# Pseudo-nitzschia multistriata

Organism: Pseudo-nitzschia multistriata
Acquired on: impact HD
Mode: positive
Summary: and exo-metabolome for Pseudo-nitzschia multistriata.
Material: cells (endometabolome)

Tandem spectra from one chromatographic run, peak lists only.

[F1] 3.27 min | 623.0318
623.0324: 10000, 540.0029: 9511, 477.9859: 3473, 558.0144: 2771, 475.9890: 2376, 393.9612: 2178
455.9799: 1577, 415.9666: 1355, 413.9716: 1326, 541.0074: 1242, 331.9394: 1147, 351.9496: 931
289.9288: 578, 291.9246: 532

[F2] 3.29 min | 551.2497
233.1726: 10000, 215.1583: 6646, 135.0872: 3918, 149.1045: 2793, 234.1758: 1616, 173.1066: 1389
133.0715: 1207, 121.0705: 1132, 216.1628: 1094, 159.0901: 1083, 145.0732: 922, 147.0887: 894
190.9785: 864, 131.0556: 833

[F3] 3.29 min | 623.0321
623.0320: 10000, 540.0035: 9254, 477.9838: 3736, 558.0144: 3388, 393.9631: 2430, 475.9899: 2279
455.9825: 1792, 415.9643: 1369, 541.0085: 1181, 331.9398: 1059, 413.9679: 1030, 457.9790: 670
289.9298: 647, 353.9439: 565

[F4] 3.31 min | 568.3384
184.0499: 10000, 104.0729: 2056, 568.3385: 1294, 124.9691: 694, 185.0530: 619, 86.0593: 510

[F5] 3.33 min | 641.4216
641.4213: 10000, 549.3561: 9751, 221.1335: 6860, 165.0644: 6440, 157.0746: 6021, 203.1227: 5952
215.1230: 5000, 151.0488: 4851, 121.0695: 4719, 171.0915: 4583, 183.0932: 4458, 145.0729: 3608
159.0900: 3430, 149.0704: 3396

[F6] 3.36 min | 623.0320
623.0312: 10000, 540.0045: 9396, 477.9854: 3450, 558.0132: 3295, 475.9880: 2242, 455.9809: 1746
393.9583: 1353, 331.9413: 1224, 413.9696: 1220, 541.0063: 1124, 351.9479: 1095, 415.9666: 814
457.9761: 666, 559.0162: 626

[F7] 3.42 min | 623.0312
623.0324: 10000, 540.0031: 9055, 477.9861: 3650, 558.0164: 2968, 475.9894: 2841, 393.9602: 2028
455.9828: 1650, 541.0046: 1370, 415.9645: 1195, 413.9691: 1082, 331.9405: 803, 351.9493: 786
457.9783: 749, 289.9272: 609

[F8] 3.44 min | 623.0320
540.0035: 10000, 623.0313: 9301, 477.9855: 3600, 558.0167: 3430, 455.9808: 2092, 475.9867: 2017
393.9636: 1989, 413.9699: 1622, 415.9645: 1607, 541.0091: 1069, 331.9412: 1059, 269.9231: 710
329.9453: 708, 351.9493: 703

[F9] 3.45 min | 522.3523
184.0500: 10000, 104.0729: 1920, 522.3528: 1267, 124.9688: 869, 185.0532: 694, 339.2772: 475
86.0587: 453

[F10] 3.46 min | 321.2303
151.0845: 10000, 321.2304: 4604, 135.0518: 2644, 152.0878: 1384, 109.0688: 749, 133.0707: 726
109.0314: 701, 149.0686: 651, 122.0419: 572, 123.0462: 513, 137.0659: 471, 136.0578: 446

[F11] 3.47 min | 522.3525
184.0488: 10000, 104.0730: 1638, 522.3573: 1376, 124.9674: 591, 86.0584: 533, 339.2777: 533
258.0972: 476

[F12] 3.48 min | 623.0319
623.0317: 10000, 540.0038: 8656, 558.0124: 3071, 477.9831: 2922, 475.9881: 1768, 393.9626: 1685
455.9804: 1377, 413.9706: 1184, 415.9652: 1153, 541.0066: 1074, 331.9420: 878, 395.9572: 630
351.9518: 615, 353.9435: 556

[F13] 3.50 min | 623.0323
623.0308: 10000, 540.0037: 9946, 477.9834: 4005, 558.0153: 2833, 475.9879: 2308, 393.9617: 2072
455.9798: 1557, 413.9695: 1533, 415.9677: 1213, 331.9419: 995, 541.0089: 940, 351.9504: 939
289.9292: 686, 269.9185: 611

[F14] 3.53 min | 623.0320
623.0327: 10000, 540.0040: 9974, 477.9837: 4022, 558.0125: 3930, 455.9830: 2099, 393.9604: 1972
475.9894: 1806, 415.9658: 1420, 541.0068: 1310, 413.9691: 1300, 331.9429: 1037, 351.9519: 937
287.9333: 685, 289.9269: 626

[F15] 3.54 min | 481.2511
309.2294: 10000, 311.2391: 2568, 109.0685: 2205, 310.2306: 1805, 98.9479: 1420, 93.0350: 1224
154.9826: 1163, 172.9988: 1048, 133.0709: 784, 235.1878: 683, 147.0850: 649, 247.0343: 555
79.0185: 467

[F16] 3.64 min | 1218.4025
549.1736: 10000, 550.1765: 5747, 609.1946: 4646, 532.1705: 2751, 610.1947: 2720, 627.2104: 2345
591.1901: 2246, 551.1713: 2147, 533.1801: 1655, 184.0506: 1600, 592.1917: 1532, 609.2734: 1440
611.2011: 1071, 534.1807: 923

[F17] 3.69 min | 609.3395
609.3400: 10000, 607.2865: 975, 591.2620: 353, 606.4353: 256, 521.1673: 198, 285.1136: 180
547.2749: 180, 519.2339: 142, 363.1310: 133, 277.1747: 130, 489.2509: 123

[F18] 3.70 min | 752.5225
184.0498: 10000, 587.2299: 1681, 569.4524: 1030, 588.2298: 991, 146.9534: 946, 752.5212: 942
693.4458: 562, 547.4691: 505

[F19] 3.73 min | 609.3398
609.3393: 10000, 569.2361: 1230, 571.2554: 662, 607.3262: 638, 570.2435: 625, 607.2867: 424
532.2437: 403, 549.2601: 290, 267.1029: 253, 489.2210: 253, 592.2598: 253, 115.0542: 244
510.2237: 244, 550.2473: 227

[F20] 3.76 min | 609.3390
609.3377: 10000, 607.3263: 630, 549.2434: 486, 569.2444: 384, 115.0573: 348, 570.2460: 306
184.0493: 270, 532.2333: 270, 476.2196: 255, 207.0791: 234, 541.2375: 234, 209.0587: 228
177.1068: 225, 565.2033: 219

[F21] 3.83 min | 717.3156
715.3022: 10000, 717.3163: 4836, 597.2682: 3669, 598.2762: 3015, 685.2865: 2834, 547.4720: 2563
184.0488: 2551, 194.9825: 2448, 596.2672: 2343, 582.2430: 2325, 625.2650: 1914, 581.2366: 1603
599.2845: 1489, 683.2725: 1459

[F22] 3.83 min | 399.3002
399.3010: 10000, 184.0488: 2156, 155.0450: 732, 113.0275: 712, 209.0543: 503, 137.0281: 431

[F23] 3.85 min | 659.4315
109.0680: 10000, 157.0751: 4280, 159.0537: 3115, 213.1045: 2920, 149.0684: 2837, 171.0905: 2795
147.0542: 2380, 199.1258: 2314, 161.0694: 2219, 197.1119: 2184, 143.0567: 2148, 133.0731: 2095
209.1110: 2018, 195.0951: 1644

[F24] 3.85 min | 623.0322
538.2547: 10000, 565.2421: 7528, 540.0048: 3877, 566.2499: 3485, 521.2509: 3365, 623.0316: 3339
493.2568: 2521, 539.2573: 2505, 466.2300: 2427, 465.2231: 2094, 451.2079: 1931, 581.2740: 1848
607.2544: 1721, 503.2405: 1548

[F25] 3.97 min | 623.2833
623.2850: 10000, 540.0024: 6196, 591.2591: 6096, 549.2465: 5019, 531.2346: 4863, 559.2316: 3970
550.2513: 2241, 592.2602: 2219, 558.0129: 2026, 477.9853: 1938, 547.2298: 1889, 560.2346: 1889
535.2332: 1881, 532.2347: 1693

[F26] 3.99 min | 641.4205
639.2816: 10000, 565.2423: 9258, 566.2456: 5781, 580.2687: 2450, 552.2700: 1740, 480.2413: 1709
465.2197: 1626, 521.2499: 1462, 621.2711: 1425, 622.2836: 1409, 477.2233: 1315, 537.2391: 1075
452.2170: 984, 523.2305: 923

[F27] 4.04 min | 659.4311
613.3007: 10000, 597.2664: 7974, 625.2687: 6504, 537.2461: 6343, 598.2745: 5898, 538.2524: 5215
109.0678: 5210, 581.2761: 4448, 614.3100: 4065, 553.2801: 3508, 511.2683: 3267, 157.0741: 3025
626.2657: 2996, 657.2901: 2505

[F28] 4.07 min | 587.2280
587.2293: 10000, 527.2023: 1598, 483.2126: 1527, 511.2118: 1511, 543.2390: 1112, 484.2201: 1057
455.2142: 812, 512.2130: 608, 544.2430: 573, 482.2053: 532, 528.2084: 424, 500.2132: 394
481.1939: 375, 485.2179: 352

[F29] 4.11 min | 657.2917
515.4062: 10000, 516.4137: 4143, 285.2308: 3030, 625.2615: 1846, 626.2686: 1558, 79.0163: 1119
613.3041: 1021, 537.2410: 916, 582.2559: 851, 598.2739: 798, 159.0895: 786, 523.2696: 759
554.2767: 759, 599.2770: 753

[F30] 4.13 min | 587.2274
587.2278: 10000, 511.2084: 1957, 543.2362: 1785, 483.2119: 1765, 484.2189: 1354, 527.2024: 1216
455.2213: 832, 482.2022: 750, 500.2162: 744, 544.2354: 708, 512.2245: 465, 456.2207: 461
513.2183: 435, 528.2034: 363

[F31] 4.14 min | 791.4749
791.4739: 10000, 184.0504: 6050, 194.9789: 284

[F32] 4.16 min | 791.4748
791.4747: 10000, 184.0491: 4385, 146.9549: 466, 613.4207: 444, 194.9824: 414, 737.4221: 333
597.4904: 237

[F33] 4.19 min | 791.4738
791.4747: 10000, 489.2417: 2852, 184.0497: 1328, 543.2902: 1148, 490.2414: 847, 544.2961: 380
613.4257: 179, 467.2617: 161, 243.0644: 143, 305.1982: 138, 159.0897: 126

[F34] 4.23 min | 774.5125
184.0491: 10000, 146.9524: 1661, 595.4724: 1318, 719.4641: 1124, 185.0531: 786, 774.5050: 578
309.2259: 562, 573.4906: 417

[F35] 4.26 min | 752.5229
184.0496: 10000, 146.9536: 1193, 569.4507: 1074, 752.5290: 656, 185.0534: 544, 693.4433: 527

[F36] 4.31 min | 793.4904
793.4911: 10000, 184.0503: 3547, 791.4716: 986, 194.9792: 660, 543.2903: 615, 491.2613: 530
146.9527: 480, 381.1780: 450, 149.0683: 410, 349.1839: 410, 545.3109: 385, 196.9886: 350
295.1356: 340, 542.3041: 340

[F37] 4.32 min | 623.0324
623.0320: 10000, 540.0042: 9931, 477.9843: 5082, 558.0146: 3891, 475.9879: 2310, 413.9711: 2207
415.9641: 1839, 455.9816: 1839, 393.9648: 1759, 331.9407: 1382, 351.9498: 1315, 541.0089: 1245
373.9531: 1151, 333.9332: 839

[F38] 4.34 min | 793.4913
793.4911: 10000, 491.2586: 2263, 543.2904: 873, 492.2610: 490, 184.0501: 331, 544.2944: 278
307.2130: 185, 469.2733: 144, 308.2157: 97, 493.2648: 93, 127.0090: 92, 91.0042: 91

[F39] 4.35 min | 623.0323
540.0043: 10000, 623.0296: 8663, 621.3059: 3557, 558.0110: 3350, 477.9843: 3096, 393.9606: 2539
475.9868: 2425, 561.2798: 1629, 455.9832: 1510, 331.9409: 1258, 541.0016: 1026, 415.9661: 1007
413.9723: 877, 333.9362: 793

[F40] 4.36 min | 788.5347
307.2130: 10000, 491.2571: 6982, 184.0500: 6479, 359.2488: 3601, 543.2877: 3030, 194.9804: 2676
135.0869: 2244, 308.2146: 1511, 145.0722: 1384, 185.1109: 1305, 95.0502: 1218, 131.0550: 1218
121.0689: 1172, 159.0894: 1112

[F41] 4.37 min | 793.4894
793.4897: 10000, 491.2559: 3372, 184.0491: 1301, 543.2912: 1012, 492.2627: 903, 194.9815: 442
307.2133: 297, 135.0874: 212, 544.3004: 184, 175.0885: 174, 203.0361: 174, 359.2482: 166
93.0346: 154, 545.3098: 151

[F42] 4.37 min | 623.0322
540.0046: 10000, 623.0305: 8066, 477.9848: 4992, 558.0133: 2575, 455.9827: 2315, 475.9934: 1955
331.9423: 1767, 393.9591: 1729, 413.9711: 1130, 541.0092: 1076, 333.9362: 775, 415.9641: 766
311.9355: 686, 289.9263: 678

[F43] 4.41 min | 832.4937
691.4692: 10000, 184.0501: 9692, 163.9817: 5410, 789.4452: 4209, 692.4705: 3823, 832.4988: 3315
790.4487: 2036, 120.9342: 1713, 669.4825: 1395, 693.4731: 1327, 670.4913: 1274, 487.2233: 1268
185.0540: 1107, 709.4833: 998

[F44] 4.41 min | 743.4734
184.0497: 10000, 194.9809: 4238, 743.4731: 1582, 589.5098: 746, 547.4752: 643, 475.3722: 474
741.5057: 423

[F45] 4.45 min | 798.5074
184.0501: 10000, 615.4366: 7988, 798.5105: 5479, 146.9538: 4988, 616.4419: 3879, 739.4354: 3599
796.5062: 2639, 593.4566: 2057, 795.5103: 1989, 740.4305: 1902, 617.4460: 1884, 594.4600: 1283
309.2285: 1140, 185.0525: 911

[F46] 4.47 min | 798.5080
615.4385: 10000, 146.9539: 7783, 184.0493: 5454, 798.5095: 5396, 616.4409: 4690, 739.4370: 3335
795.5049: 2783, 593.4546: 2310, 796.5115: 2124, 740.4376: 1938, 617.4406: 1371, 309.2286: 1041
437.1961: 944, 86.0594: 923

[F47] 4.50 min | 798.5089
795.5063: 10000, 615.4395: 9536, 184.0492: 6602, 796.5085: 6323, 146.9532: 5942, 616.4438: 4692
739.4367: 4255, 798.5058: 3723, 740.4373: 2308, 593.4517: 2257, 594.4576: 1445, 493.2679: 1167
95.0514: 754, 437.2005: 685

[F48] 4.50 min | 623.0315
540.0047: 10000, 623.0306: 9685, 558.0161: 4256, 477.9869: 4129, 541.0068: 2090, 475.9883: 1993
393.9636: 1916, 413.9716: 1876, 455.9840: 1569, 415.9639: 1426, 331.9384: 1216, 311.9352: 1186
351.9538: 1047, 395.9576: 925

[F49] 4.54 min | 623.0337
540.0023: 10000, 623.0302: 8284, 477.9858: 4240, 558.0126: 3623, 475.9915: 2082, 413.9704: 2049
415.9638: 1934, 393.9639: 1923, 455.9833: 1776, 457.9698: 1173, 331.9405: 1123, 351.9556: 992
289.9300: 915, 541.0101: 899

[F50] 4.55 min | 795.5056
795.5044: 10000, 493.2746: 2771, 543.2900: 1589, 615.4366: 1001, 494.2785: 679, 146.9541: 583
739.4256: 542, 544.2930: 496, 184.0486: 368, 309.2277: 349, 545.2935: 341, 616.4433: 299
135.0887: 199, 633.4534: 199

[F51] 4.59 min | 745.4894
745.4893: 10000, 184.0494: 2771, 491.2606: 1876, 495.2875: 949, 194.9802: 864, 492.2589: 619
146.9531: 597, 565.4166: 575, 311.2451: 344, 589.5182: 335, 496.2980: 297, 543.4455: 265
689.4200: 264, 566.4257: 224

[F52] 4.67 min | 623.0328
623.0311: 10000, 540.0030: 9764, 558.0157: 3559, 475.9879: 2669, 477.9854: 2618, 455.9821: 2468
393.9641: 1716, 413.9696: 1503, 541.0034: 1440, 415.9644: 1332, 331.9423: 842, 457.9795: 716
351.9515: 704, 292.9111: 680

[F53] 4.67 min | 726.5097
184.0501: 10000, 311.2451: 1880, 685.4399: 1426, 185.0553: 520, 547.4660: 465, 686.4449: 408

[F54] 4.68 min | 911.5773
911.5771: 10000, 657.3438: 1748, 312.2490: 459, 658.3494: 406, 311.2452: 368, 909.6302: 236
221.0957: 217, 549.4731: 185, 749.5154: 180, 313.2526: 159

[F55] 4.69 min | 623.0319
623.0334: 10000, 540.0031: 6714, 558.0175: 4115, 477.9832: 3758, 475.9881: 2007, 455.9829: 1735
393.9636: 1612, 413.9695: 1478, 540.9968: 1079, 415.9612: 1016, 395.9558: 960, 457.9818: 806
289.9318: 723, 351.9504: 684

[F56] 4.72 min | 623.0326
623.0318: 10000, 540.0023: 9308, 558.0145: 4361, 477.9843: 3179, 413.9685: 2242, 393.9638: 2209
475.9836: 1699, 455.9815: 1577, 541.0058: 1565, 457.9741: 1005, 290.9113: 920, 331.9377: 920
351.9537: 867, 333.9356: 616

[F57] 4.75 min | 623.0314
540.0057: 10000, 623.0313: 8460, 477.9865: 3449, 558.0131: 3240, 393.9628: 1880, 331.9408: 1828
541.0068: 1468, 475.9879: 1429, 413.9688: 1233, 455.9885: 1224, 415.9612: 896, 373.9540: 876
478.9696: 692, 274.9182: 636

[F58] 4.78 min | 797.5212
797.5225: 10000, 184.0503: 3879, 495.2891: 2234, 543.2893: 1129, 496.2924: 972, 544.2936: 306
615.4366: 299, 99.0062: 292, 123.0847: 288, 123.0115: 278, 381.1447: 240, 417.1998: 236
285.1155: 229, 351.1292: 229

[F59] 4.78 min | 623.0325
540.0033: 10000, 623.0335: 9034, 558.0161: 3749, 477.9834: 3100, 393.9659: 2035, 413.9732: 1599
541.0051: 1552, 475.9884: 1465, 455.9788: 1261, 415.9618: 1002, 331.9423: 864, 291.9256: 821
333.9375: 774, 621.4196: 621

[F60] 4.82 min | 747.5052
184.0496: 10000, 747.5074: 3303, 194.9809: 479, 543.4421: 446, 185.0495: 423

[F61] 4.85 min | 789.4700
194.9805: 10000, 184.0511: 3252, 617.4521: 1716, 789.4658: 1495, 479.2136: 1289, 607.3849: 944
124.0559: 888, 595.4762: 838, 495.2570: 728, 618.4556: 718, 597.4914: 712, 387.1962: 703
122.0655: 687, 195.9846: 637

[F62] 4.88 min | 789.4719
194.9797: 10000, 184.0513: 1627, 595.4756: 1254, 311.2446: 1072, 789.4775: 995, 617.4548: 959
495.2599: 541, 479.2221: 461, 619.4716: 410

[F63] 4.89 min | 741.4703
194.9797: 10000, 184.0482: 4048, 741.4661: 1760, 547.4737: 1600, 431.2068: 1166, 311.2459: 825
570.4598: 825, 569.4517: 737, 123.0095: 688, 237.0910: 671, 548.4808: 627, 549.4761: 627
109.0720: 572, 195.9844: 572

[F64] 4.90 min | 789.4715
194.9798: 10000, 184.0513: 2068, 789.4726: 2015, 617.4552: 1461, 311.2458: 798, 596.4772: 685
595.4555: 440, 607.3918: 436

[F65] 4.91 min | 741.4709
194.9803: 10000, 184.0504: 3564, 431.2112: 2051, 741.4753: 1423, 549.4833: 1393, 432.2198: 1134
313.2599: 1104, 192.9651: 1031, 299.0507: 887, 311.2431: 887, 547.4802: 814, 548.4777: 748
195.9834: 736, 381.1820: 736

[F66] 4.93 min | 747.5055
184.0498: 10000, 747.5062: 7920, 497.3072: 1254, 491.2627: 1202, 492.2666: 757, 565.4149: 620
194.9797: 530, 197.0551: 511, 81.0317: 502, 195.0747: 440, 301.0526: 431, 135.0871: 426

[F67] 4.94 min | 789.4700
194.9806: 10000, 789.4708: 1404, 184.0494: 1125, 311.2478: 741, 595.4782: 734, 617.4577: 730
313.2582: 723, 124.0565: 607, 176.9670: 522, 495.2674: 511, 618.4558: 459, 596.4807: 448
479.2099: 434

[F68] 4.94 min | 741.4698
194.9806: 10000, 299.0494: 2141, 431.2125: 2097, 184.0500: 2021, 547.4690: 1840, 167.0292: 1656
359.0173: 1375, 741.4657: 1082, 239.0778: 1020, 313.2624: 972, 300.0474: 886, 569.4565: 828
415.0327: 786, 311.2444: 695

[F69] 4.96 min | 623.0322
623.0324: 10000, 540.0026: 8946, 477.9867: 3130, 558.0130: 2727, 393.9634: 2236, 455.9802: 1938
475.9904: 1894, 541.0044: 1730, 415.9618: 1363, 351.9492: 1098, 331.9442: 1046, 457.9792: 986
353.9417: 691, 311.9370: 598

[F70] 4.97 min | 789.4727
194.9809: 10000, 789.4799: 1475, 184.0497: 1165, 617.4540: 1157, 595.4731: 949, 311.2409: 880
479.2090: 818, 596.4738: 741, 619.4651: 624, 618.4646: 522, 597.4850: 416, 620.4708: 413
176.9701: 402

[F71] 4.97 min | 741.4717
194.9802: 10000, 184.0487: 1881, 431.2109: 1780, 547.4712: 1399, 311.2495: 938, 741.4816: 908
549.4868: 815, 569.4688: 693, 587.4641: 473, 253.0927: 430

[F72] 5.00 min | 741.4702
194.9803: 10000, 431.2138: 2268, 184.0499: 2119, 741.4660: 1002, 547.4751: 912, 569.4556: 883
195.9820: 688, 237.0927: 523, 311.2471: 508, 413.2028: 489, 197.0551: 439, 548.4706: 439
111.0850: 424, 97.0649: 414

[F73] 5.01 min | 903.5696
625.2641: 10000, 903.5761: 4854, 538.2566: 4148, 565.2394: 3943, 626.2703: 3765, 607.2545: 3132
537.2516: 2522, 566.2446: 2227, 885.5609: 1838, 581.2744: 1688, 624.2512: 1127, 521.2431: 1122
627.2664: 1016, 887.5604: 905

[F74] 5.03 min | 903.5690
625.2651: 10000, 903.5712: 5610, 538.2565: 4724, 626.2682: 3728, 565.2431: 3718, 885.5618: 2200
607.2552: 2146, 539.2551: 1976, 566.2484: 1672, 537.2460: 1490, 503.2427: 1486, 886.5660: 1307
627.2710: 1224, 581.2794: 1050

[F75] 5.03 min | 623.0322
623.0304: 10000, 540.0059: 8797, 477.9854: 2942, 558.0165: 2613, 393.9655: 1919, 541.0020: 1798
475.9918: 1513, 455.9776: 1299, 415.9627: 1039, 413.9649: 1019, 621.4128: 734, 352.9359: 660
351.9471: 650, 559.0266: 544

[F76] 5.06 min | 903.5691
625.2658: 10000, 903.5714: 6602, 538.2556: 5322, 565.2451: 4285, 626.2684: 3401, 537.2469: 2323
539.2589: 2003, 607.2527: 1899, 885.5577: 1810, 503.2407: 1566, 627.2727: 1359, 886.5568: 1287
566.2457: 1169, 521.2521: 1112

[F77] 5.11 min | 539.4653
285.2284: 10000, 311.2456: 9292, 286.2310: 2159, 312.2433: 1888, 521.4518: 1218, 97.0654: 1069
282.2632: 1069, 219.1924: 1011, 237.2044: 958, 95.0507: 909, 211.1831: 809, 237.0862: 750
364.1678: 686, 121.0697: 681

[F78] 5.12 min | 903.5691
625.2655: 10000, 903.5703: 6924, 565.2404: 4353, 538.2544: 4211, 626.2684: 3921, 885.5565: 2452
581.2772: 1724, 539.2556: 1716, 537.2460: 1715, 566.2454: 1692, 886.5648: 1628, 503.2408: 1598
607.2532: 1470, 521.2516: 936

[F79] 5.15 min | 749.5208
749.5199: 10000, 495.2894: 2759, 184.0500: 1270, 496.2932: 618, 311.2466: 410, 497.2965: 191
312.2547: 151, 237.2090: 141, 473.3006: 139

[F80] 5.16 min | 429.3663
165.0656: 10000, 149.0687: 2418, 177.0681: 2278, 191.0844: 1725, 163.0865: 1489, 205.1022: 1246
219.1192: 1199, 166.0690: 1158, 429.3659: 796, 190.0725: 591, 203.0840: 587, 175.0894: 564
233.1352: 522, 160.0636: 516

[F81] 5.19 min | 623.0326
623.0321: 10000, 540.0013: 8018, 558.0134: 3613, 477.9795: 3072, 475.9876: 1596, 415.9658: 1470
393.9644: 1407, 455.9799: 1116, 478.9875: 1067, 541.0057: 1062, 290.9138: 873, 331.9403: 829
351.9452: 597, 245.9193: 592

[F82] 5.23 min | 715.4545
194.9801: 10000, 547.4686: 1654, 715.4555: 1533, 521.4543: 1148, 543.4296: 906, 387.1893: 890
713.4264: 665, 209.0694: 593, 519.4347: 593, 405.1967: 571, 184.0516: 555, 237.2073: 549
121.0692: 505, 522.4548: 483

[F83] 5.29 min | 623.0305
623.0320: 10000, 540.0048: 9849, 558.0149: 3232, 477.9822: 2812, 455.9814: 2196, 393.9629: 1894
475.9836: 1451, 540.9996: 1090, 331.9403: 923, 353.9474: 842, 457.9811: 815, 415.9651: 804
329.9504: 680, 289.9288: 675

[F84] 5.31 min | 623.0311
623.0299: 10000, 540.0029: 8870, 477.9852: 3660, 558.0146: 3147, 413.9635: 2599, 475.9876: 2379
393.9612: 2000, 541.0052: 1361, 287.9359: 1227, 415.9608: 1115, 455.9751: 1002, 331.9411: 879
353.9476: 793, 289.9248: 686

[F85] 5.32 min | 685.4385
685.4406: 10000, 181.0601: 989, 295.1398: 770, 547.4719: 764, 385.1769: 757, 239.1065: 627
95.0488: 530, 584.5795: 504, 349.1937: 453, 683.4458: 453, 369.1786: 433

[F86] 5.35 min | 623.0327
623.0308: 10000, 540.0048: 7712, 477.9842: 4085, 475.9870: 4058, 558.0135: 3775, 455.9807: 3171
393.9637: 1743, 415.9724: 1493, 413.9692: 1376, 541.0113: 1171, 331.9379: 1016, 414.9525: 830
323.1389: 823, 287.9285: 740

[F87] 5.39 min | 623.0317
540.0023: 10000, 623.0335: 9566, 558.0149: 3700, 477.9815: 2505, 475.9876: 2158, 455.9836: 1589
353.9466: 1503, 415.9684: 1369, 413.9717: 1282, 393.9593: 1259, 331.9385: 1137, 351.9522: 940
349.9455: 864, 541.0023: 754

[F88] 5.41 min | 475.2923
307.0953: 10000, 251.0302: 8804, 363.1613: 5435, 252.0309: 1888, 308.0991: 1490, 364.1642: 1171
473.3284: 910, 147.0877: 792, 269.0388: 693, 419.2306: 674

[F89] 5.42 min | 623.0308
540.0022: 10000, 623.0332: 8328, 477.9842: 3681, 455.9830: 2725, 558.0179: 2412, 393.9612: 1870
475.9882: 1811, 415.9636: 1549, 541.0099: 1320, 351.9532: 1176, 413.9794: 948, 204.9542: 738
329.1401: 732, 559.0214: 725

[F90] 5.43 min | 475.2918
251.0297: 10000, 307.0960: 8291, 363.1634: 6772, 252.0310: 1570, 364.1690: 1316, 308.0981: 1009
473.3431: 712, 123.0514: 406, 253.0371: 406

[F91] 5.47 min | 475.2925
251.0303: 10000, 307.0955: 9478, 363.1636: 5732, 308.0979: 1941, 364.1628: 1207, 252.0302: 1011
473.3334: 473, 473.2471: 457
